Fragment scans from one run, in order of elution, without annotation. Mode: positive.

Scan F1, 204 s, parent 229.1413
mz,intensity
98.976,9
120.955,4
131.005,6
137.170,6
145.011,9
163.022,10
181.026,6
186.037,6
186.959,4
187.123,6
208.965,4
226.978,6
229.139,100

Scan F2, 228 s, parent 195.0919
mz,intensity
103.034,5
132.957,4
137.094,6
141.068,5
149.098,6
155.973,12
167.039,8
172.076,6
179.058,4
193.155,8
195.091,100

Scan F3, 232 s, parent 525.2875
mz,intensity
341.233,5
413.303,6
465.237,5
509.336,7
522.249,6
523.271,4
525.287,100

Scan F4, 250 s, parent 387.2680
mz,intensity
149.025,4
178.120,11
205.131,100
206.132,14
223.140,3

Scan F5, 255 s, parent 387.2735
mz,intensity
151.074,4
178.121,14
182.189,5
203.114,4
205.131,100
206.133,28
260.938,7
329.054,4
384.721,6

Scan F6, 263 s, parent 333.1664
mz,intensity
137.084,24
149.059,34
160.899,26
181.106,35
208.121,20
222.893,16
247.131,29
249.139,17
264.911,25
267.074,23
275.091,20
293.170,49
319.183,18
331.133,15
331.154,32
331.219,31
333.167,100

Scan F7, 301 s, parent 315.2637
mz,intensity
123.084,7
143.013,6
149.060,18
151.076,7
193.051,7
210.187,5
221.109,6
238.176,5
239.106,9
239.184,6
240.917,4
243.093,6
256.189,18
280.194,5
313.135,5
313.192,4
313.220,6
315.261,100

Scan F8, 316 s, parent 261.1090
mz,intensity
167.021,8
173.096,7
183.140,11
187.115,9
197.153,8
203.014,8
222.218,6
222.986,5
239.220,10
241.097,8
247.957,10
259.134,5
259.201,13
261.109,100

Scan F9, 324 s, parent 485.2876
mz,intensity
151.108,18
187.118,28
209.136,15
223.088,20
237.168,13
245.130,25
247.116,18
261.109,100
262.114,24
263.110,16
267.096,16
279.095,32
279.159,20
319.237,22
320.252,12
337.247,20
338.254,12
349.231,21
393.102,12
412.282,34
413.283,22
427.096,12
430.295,22
431.270,12
448.295,44
449.324,16
450.315,14
466.310,51
467.319,19
470.200,20
470.286,21
474.262,19
485.288,14

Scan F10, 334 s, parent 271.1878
mz,intensity
105.072,9
135.121,8
156.023,7
195.035,8
217.002,7
218.093,8
220.036,7
244.133,11
253.138,18
262.142,8
269.171,8
271.186,100

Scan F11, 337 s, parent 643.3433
mz,intensity
237.112,12
331.150,9
333.166,100
334.169,12
335.143,6
335.181,25
335.222,6
337.103,16
337.200,6
338.121,7
485.300,5
504.257,5
641.282,5

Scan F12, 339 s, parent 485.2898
mz,intensity
158.081,14
171.117,8
173.137,6
176.150,8
199.146,9
201.170,6
209.131,18
213.162,7
225.165,7
227.138,23
241.155,9
241.195,9
261.106,8
318.199,9
319.239,25
320.251,8
333.171,7
337.253,67
338.256,14
370.244,7
412.283,77
413.277,22
414.278,11
430.296,72
431.296,32
448.302,45
449.304,10
453.258,8
466.315,100
467.315,54
470.284,20
471.292,9
474.256,14
476.290,8
476.781,19
485.289,46

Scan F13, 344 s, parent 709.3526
mz,intensity
107.048,18
149.061,27
163.111,82
261.078,37
279.090,42
280.094,21
297.100,28
357.091,72
375.102,95
376.103,33
393.113,100
394.113,27
395.118,16
413.154,27
431.165,19
432.188,15
463.130,18
469.213,19
483.204,78
484.208,53
485.209,24
487.191,18
505.144,58
506.147,27
523.155,48
524.167,16
541.163,54
542.167,20
579.218,20
597.224,75
598.226,33
635.274,34
653.288,80
654.289,52
655.298,16
709.348,77

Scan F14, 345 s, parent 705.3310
mz,intensity
163.111,10
219.133,4
261.078,21
262.080,6
279.089,60
280.095,6
297.100,18
298.103,6
315.109,5
357.092,17
358.098,3
375.101,17
376.100,3
393.113,25
394.115,6
431.163,4
449.179,3
463.130,9
483.205,100
484.206,30
485.211,4
505.141,13
505.224,4
506.135,5
523.154,9
541.163,19
542.163,5
561.191,3
579.213,9
597.227,22
598.227,5
635.292,5
653.290,25
654.292,10
673.312,3
691.352,4

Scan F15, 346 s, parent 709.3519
mz,intensity
107.049,32
149.061,21
150.063,11
163.111,30
164.119,13
261.079,13
279.092,27
280.096,14
297.098,37
298.099,16
357.091,60
358.094,16
375.102,66
376.105,20
393.111,85
394.116,28
395.111,14
395.141,17
413.156,32
449.173,12
469.219,13
483.205,53
484.205,36
505.139,51
506.146,12
523.155,21
541.162,98
542.164,17
579.213,13
597.222,53
598.231,21
653.288,100
654.295,27
655.298,12
691.335,12
709.350,66

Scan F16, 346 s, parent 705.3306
mz,intensity
107.045,6
163.110,16
167.075,6
261.080,48
278.150,6
279.090,54
297.102,49
298.103,17
357.092,17
358.094,8
375.103,19
393.111,22
394.119,15
405.449,7
413.137,7
431.156,6
449.181,8
461.172,6
464.144,7
469.219,8
483.205,100
484.208,39
484.305,6
485.207,11
486.189,6
487.143,6
505.138,20
506.136,11
523.149,20
541.163,25
579.207,7
597.227,19
598.224,7
653.285,40
654.296,15
703.260,6

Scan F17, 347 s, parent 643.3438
mz,intensity
237.112,5
277.104,3
295.190,4
331.145,6
333.167,100
334.169,25
335.181,20
336.184,6
337.106,13
537.706,3
641.323,4
643.344,4

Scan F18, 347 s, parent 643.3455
mz,intensity
219.046,3
265.854,3
277.102,4
312.189,3
332.149,5
332.188,3
333.165,100
334.168,19
335.182,21
337.105,14
349.165,6

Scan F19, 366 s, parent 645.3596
mz,intensity
295.190,6
333.168,100
334.170,20
335.182,74
336.184,16
337.104,20
338.107,7

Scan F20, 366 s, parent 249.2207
mz,intensity
122.072,5
131.083,8
136.072,5
139.078,6
145.010,6
149.059,7
149.096,8
150.104,8
159.079,5
163.117,9
165.125,4
189.128,13
191.099,8
193.122,6
213.165,4
218.931,6
219.183,4
221.149,5
226.972,5
247.133,13
247.171,10
247.208,5
249.220,100

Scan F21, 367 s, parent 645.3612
mz,intensity
260.822,4
292.204,4
295.192,4
310.173,3
313.193,4
333.166,100
334.170,27
335.180,46
336.185,8
337.105,47
337.183,5
338.105,6
527.279,4
588.854,4
598.896,4

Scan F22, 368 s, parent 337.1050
mz,intensity
182.151,3
187.042,3
195.071,3
198.932,3
220.108,3
232.110,3
233.126,3
255.025,3
267.198,3
277.141,4
292.299,3
293.169,6
297.094,3
311.095,5
314.120,3
317.174,5
317.280,2
335.139,3
335.182,36
335.260,2
335.293,9
337.104,100

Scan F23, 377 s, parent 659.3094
mz,intensity
237.110,5
254.093,7
255.131,6
293.066,13
303.078,6
309.048,7
311.086,8
312.091,8
331.131,9
333.167,42
334.179,11
335.229,8
337.107,5
345.206,7
347.180,13
347.214,10
349.140,96
349.201,9
350.140,28
350.202,8
351.145,12
351.212,5
352.131,5
352.296,7
353.121,9
353.171,17
367.141,31
368.148,8
385.152,29
386.147,6
497.236,7
560.215,5
641.302,6
645.324,8
657.394,8
659.307,100

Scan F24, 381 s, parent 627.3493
mz,intensity
277.098,3
303.115,5
315.111,3
315.152,5
315.199,4
317.170,13
318.177,8
319.191,4
333.168,100
334.170,25
335.180,9
337.101,13
338.113,4
473.220,5
494.690,4
613.257,6
625.239,4
625.378,6

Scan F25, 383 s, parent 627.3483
mz,intensity
50.966,6
95.088,6
247.085,6
277.105,4
311.179,9
315.159,16
316.157,8
317.173,10
318.136,6
318.176,7
320.185,4
321.138,5
331.142,4
333.167,100
334.171,24
335.184,20
336.189,4
337.104,28
338.107,9
403.105,5
439.207,6
465.181,5
559.040,6

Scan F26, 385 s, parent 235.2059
mz,intensity
109.092,17
122.091,14
124.075,32
148.128,21
159.081,15
165.119,16
175.078,17
178.158,14
179.101,15
191.150,19
195.049,23
196.166,17
203.139,24
205.125,33
206.193,22
217.165,25
220.205,50
233.093,15
233.151,26
233.187,30
235.205,100

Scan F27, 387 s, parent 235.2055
mz,intensity
121.101,18
122.072,15
122.095,35
124.076,19
130.017,21
133.100,15
136.106,16
140.108,24
151.074,21
163.084,22
179.108,17
190.078,21
191.142,23
192.179,26
194.092,26
199.114,23
205.172,18
206.188,17
219.140,28
233.077,29
233.117,17
233.154,28
233.190,17
235.205,100

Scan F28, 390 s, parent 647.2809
mz,intensity
331.143,3
331.197,3
332.184,3
333.167,27
334.171,4
335.177,5
337.104,100
338.108,18
339.106,3

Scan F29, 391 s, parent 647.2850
mz,intensity
333.169,13
334.168,4
335.183,4
337.104,100
338.108,22
351.125,3

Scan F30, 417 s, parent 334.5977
mz,intensity
100.082,9
105.035,19
111.122,9
139.071,8
149.060,100
149.132,12
150.063,19
291.063,7
317.132,7
317.214,9
319.187,6
320.178,7
332.180,7

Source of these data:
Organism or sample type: Tunicata
MS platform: Bruker Maxis qTOF
Preparation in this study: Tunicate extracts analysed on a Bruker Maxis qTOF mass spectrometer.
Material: tunicate extract
Method: Bruker Maxis qTOF
Setting: South Africa marine collection
Project: South African Tunicate Collection
Repository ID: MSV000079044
